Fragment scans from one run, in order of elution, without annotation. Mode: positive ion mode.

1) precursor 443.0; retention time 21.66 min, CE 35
442.9/1274
426.0/5034
425.0/10000
424.3/3469
423.0/923
414.2/803
406.9/720
399.0/923
348.9/1329
328.7/688
266.1/5127
265.1/2267
231.9/834
200.1/1836

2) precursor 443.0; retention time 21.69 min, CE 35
443.0/1316
426.1/6597
425.1/10000
424.4/5034
423.0/1414
406.9/1831
401.7/1591
399.1/1104
398.2/968
348.9/2483
323.0/1494
266.0/5933
265.0/2683
200.1/3208

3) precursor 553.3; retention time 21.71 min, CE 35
536.4/3411
535.6/4373
534.7/7485
532.7/792
518.1/1578
516.8/1569
515.0/567
509.8/729
508.8/631
493.3/10000
459.9/873
458.7/1124
438.5/2465
422.3/2520

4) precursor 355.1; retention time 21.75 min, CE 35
354.8/600
339.0/349
338.1/439
336.9/7217
326.8/210
324.9/324
314.2/277
312.0/208
311.0/509
284.9/1116
283.1/206
267.0/10000
260.9/407
224.4/270

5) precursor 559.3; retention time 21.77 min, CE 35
542.1/1439
541.2/4934
540.4/2142
539.2/1047
522.9/810
517.5/1127
515.8/513
499.3/10000
479.2/629
466.0/834
464.9/1208
445.9/480
444.7/1216
440.3/933

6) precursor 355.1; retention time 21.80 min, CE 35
354.8/807
339.0/527
338.0/634
337.0/6748
336.3/712
334.9/269
318.9/475
313.8/400
311.2/597
285.1/1389
284.4/449
267.0/10000
261.0/443
224.1/296

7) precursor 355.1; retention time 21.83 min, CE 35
354.8/910
339.1/471
338.0/635
337.0/5957
336.4/670
334.8/318
327.1/239
318.8/264
311.0/450
284.9/1573
269.0/251
267.0/10000
260.9/385
224.2/260

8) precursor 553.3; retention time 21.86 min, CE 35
536.4/2112
535.7/3354
534.7/7290
533.2/525
518.3/1649
517.1/1254
511.1/567
509.0/559
493.3/10000
459.8/778
458.9/783
439.2/746
438.3/1537
422.2/2228

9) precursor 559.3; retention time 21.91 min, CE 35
542.1/1541
541.1/6274
540.2/1515
539.2/612
524.1/484
522.9/1205
521.1/453
517.3/1188
499.4/10000
479.2/519
465.7/670
464.8/1106
444.9/570
440.2/667

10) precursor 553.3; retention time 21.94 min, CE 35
536.5/2001
535.7/3843
534.8/8394
533.4/602
532.8/807
518.1/2164
516.8/1759
508.8/784
493.3/10000
459.9/1196
458.8/1786
438.5/2400
422.3/1781
421.7/898

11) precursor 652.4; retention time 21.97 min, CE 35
652.7/873
634.7/10000
634.0/8569
633.4/3157
631.8/1069
624.5/1243
615.7/2377
608.7/5425
607.5/1021
592.6/844
558.9/1705
537.9/3118
478.4/2605
410.3/1460

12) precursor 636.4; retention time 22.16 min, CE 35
618.8/1730
618.0/4922
617.3/597
615.8/539
600.0/594
597.6/627
592.0/488
543.0/893
541.9/857
522.8/402
521.9/941
508.4/10000
462.3/640
395.3/1139

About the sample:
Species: Homo sapiens
Mass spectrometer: Thermo LTQ XL
Treatment: exercise on treadmill
Method: gel loaded with 175ug_Peptide
Fraction: gel slice 5
Material: sweat
Sample: chromatography: Reversed phase; Easy-Spray PepMap 50µm x 150µm, 100Å, 2µm
Title: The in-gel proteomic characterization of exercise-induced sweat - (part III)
